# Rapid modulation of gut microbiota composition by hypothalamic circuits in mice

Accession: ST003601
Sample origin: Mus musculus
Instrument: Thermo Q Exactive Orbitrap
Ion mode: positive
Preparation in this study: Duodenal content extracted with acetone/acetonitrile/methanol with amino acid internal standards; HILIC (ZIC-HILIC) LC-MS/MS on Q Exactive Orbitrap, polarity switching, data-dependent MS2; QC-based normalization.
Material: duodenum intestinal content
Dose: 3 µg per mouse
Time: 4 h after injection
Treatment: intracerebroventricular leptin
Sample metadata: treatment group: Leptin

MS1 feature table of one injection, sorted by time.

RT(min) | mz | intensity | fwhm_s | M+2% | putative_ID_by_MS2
10.09 | 144.1018 | 4.6e6 | 16 | - |
10.09 | 118.0521 | 4.0e6 | 16 | - |
10.09 | 118.0931 | 2.5e6 | 16 | - |
10.14 | 131.1178 | 5.3e6 | 9 | - | N-acetylputrescine, C6H14N2O [M+H]+
10.14 | 84.0637 | 3.4e6 | 22 | - |
10.19 | 116.0707 | 5.8e8 | 13 | - | C5H10NO2+
10.19 | 122.0843 | 1.3e8 | 13 | - |
10.19 | 117.0739 | 3.2e7 | 13 | - |
10.25 | 132.1019 | 1.6e8 | 54 | - |
10.25 | 166.0861 | 3.3e7 | 54 | - | Phenylalanine, C9H11NO2 [M+H]+
10.25 | 104.0703 | 1.9e7 | 13 | - |
10.25 | 150.0583 | 1.8e7 | 67 | - | Methionine, C5H11NO2S [M+H]+
10.25 | 139.1190 | 1.3e7 | 25 | - |
10.25 | 72.0808 | 6.4e6 | 16 | - |
10.35 | 86.0600 | 8.1e6 | 13 | - | C4H8NO+
10.35 | 128.0705 | 2.5e6 | 13 | - | C6H10NO2+
10.40 | 95.0603 | 8.9e6 | 73 | - | C5H7N2+
10.40 | 120.0807 | 5.0e6 | 54 | - | C8H10N+
10.40 | 105.0739 | 4.1e6 | 19 | - |
10.40 | 175.1075 | 3.2e6 | 10 | - | Gly-Val, C7H14N2O3 [M+H]+
10.40 | 176.1133 | 2.5e6 | 54 | - |
10.40 | 262.1282 | 2.2e6 | 16 | - | CAR 4:1;O2, C11H19NO6 [M+H]+
10.40 | 123.0552 | 2.1e6 | 44 | - | C6H7N2O+
10.40 | 122.0269 | 2.0e6 | 38 | - |
10.40 | 137.0458 | 1.8e6 | 102 | - |
10.46 | 81.0447 | 2.4e7 | 25 | - | C4H5N2+
10.46 | 114.0662 | 5.6e6 | 29 | - |
10.46 | 141.1134 | 5.5e6 | 25 | 3 |
10.46 | 133.1055 | 5.5e6 | 16 | - |
10.46 | 119.0896 | 3.6e6 | 25 | - |
10.46 | 167.0895 | 3.1e6 | 54 | - |
10.46 | 156.0720 | 3.0e6 | 67 | - |
10.46 | 255.0971 | 2.7e6 | 13 | - | Nicotinamide riboside, C11H15N2O5 [M]+
10.51 | 83.0604 | 8.3e7 | 54 | - |
10.51 | 368.0939 | 3.1e6 | 13 | - |
10.51 | 267.1335 | 2.0e6 | 13 | - |
10.51 | 74.0965 | 1.8e6 | 147 | - |
10.51 | 138.0549 | 1.8e6 | 13 | - | C7H8NO2+
10.51 | 219.0796 | 1.8e6 | 19 | - |
10.56 | 90.0913 | 3.7e6 | 64 | - |
10.56 | 64.0160 | 2.6e6 | 22 | - |
10.56 | 162.1033 | 2.5e6 | 22 | - |
10.62 | 162.1125 | 1.0e9 | 22 | 1 | C7H16NO3+
10.62 | 84.9112 | 1.9e7 | 10 | - |
10.62 | 125.9378 | 1.6e7 | 10 | - |
10.62 | 79.9895 | 8.1e6 | 13 | - |
10.62 | 86.9086 | 7.7e6 | 10 | - |
10.62 | 163.1097 | 3.8e6 | 22 | - |
10.62 | 219.1337 | 1.8e6 | 13 | - | C9H19N2O4+
10.67 | 162.1069 | 6.4e6 | 22 | - |
10.67 | 162.1215 | 2.6e6 | 22 | - |
10.67 | 162.0582 | 2.2e6 | 19 | - |
10.67 | 162.1013 | 2.0e6 | 19 | - |
10.67 | 80.9929 | 1.8e6 | 13 | - |
10.72 | 79.9897 | 1.8e8 | 13 | 10 |
10.72 | 200.0682 | 3.0e7 | 13 | - |
10.72 | 117.0739 | 2.8e6 | 19 | - |
10.72 | 202.0662 | 2.1e6 | 10 | - |
10.77 | 122.9245 | 3.7e7 | 16 | - |
10.77 | 206.8858 | 1.2e7 | 13 | - |
10.77 | 290.8469 | 6.3e6 | 13 | - |
10.77 | 133.1052 | 4.7e6 | 54 | - |
10.77 | 208.8839 | 2.5e6 | 16 | - |
10.77 | 187.1076 | 2.0e6 | 13 | - |
10.88 | 79.9897 | 1.9e8 | 16 | 9 |
10.93 | 163.9777 | 3.0e7 | 10 | - |
10.93 | 201.9336 | 8.0e6 | 10 | - |
10.99 | 126.0220 | 3.0e8 | 13 | 5 | C2H8NO3S+
10.99 | 143.0485 | 5.3e7 | 13 | - |
10.99 | 251.0363 | 3.1e7 | 10 | - |
10.99 | 310.1757 | 3.1e6 | 16 | - |
10.99 | 127.0213 | 2.3e6 | 10 | - |
11.04 | 90.0542 | 8.4e6 | 13 | - |
11.04 | 229.1545 | 2.6e6 | 19 | - | C11H21N2O3+
11.04 | 141.1134 | 2.4e6 | 26 | - |
11.10 | 81.0448 | 2.1e7 | 29 | - | C4H5N2+
11.10 | 130.0862 | 5.2e6 | 16 | - | C6H12NO2+
11.10 | 132.0655 | 4.6e6 | 13 | - |
11.10 | 148.0967 | 2.7e6 | 16 | - | C6H14NO3+
11.10 | 215.1388 | 2.7e6 | 13 | - |
11.15 | 94.0620 | 1.2e7 | 10 | - |
11.15 | 74.0601 | 4.5e6 | 19 | - |
11.15 | 213.1232 | 3.5e6 | 13 | - | C10H17N2O3+
11.20 | 90.0550 | 7.0e8 | 16 | - |
11.20 | 120.0655 | 7.8e7 | 19 | 1 | C4H10NO3+
11.20 | 125.0760 | 8.6e6 | 22 | - |
11.20 | 217.1545 | 5.3e6 | 13 | - | C10H21N2O3+
11.20 | 131.0816 | 4.9e6 | 13 | - |
11.20 | 102.0549 | 3.1e6 | 19 | - |
11.20 | 91.0519 | 2.5e6 | 13 | - |
11.26 | 132.0768 | 1.4e9 | 16 | - |
11.26 | 263.1459 | 8.6e7 | 9 | - | C8H19N6O4+
11.26 | 170.0325 | 2.0e6 | 16 | - |
11.31 | 133.0800 | 6.5e7 | 16 | - |
11.31 | 133.0737 | 1.6e7 | 16 | - |
11.31 | 132.0821 | 1.0e7 | 13 | - |
11.31 | 132.0809 | 7.0e6 | 9 | - |
11.31 | 154.0586 | 5.9e6 | 19 | - |
11.31 | 132.0849 | 2.8e6 | 9 | - |
11.31 | 241.1544 | 2.0e6 | 25 | - | C12H21N2O3+
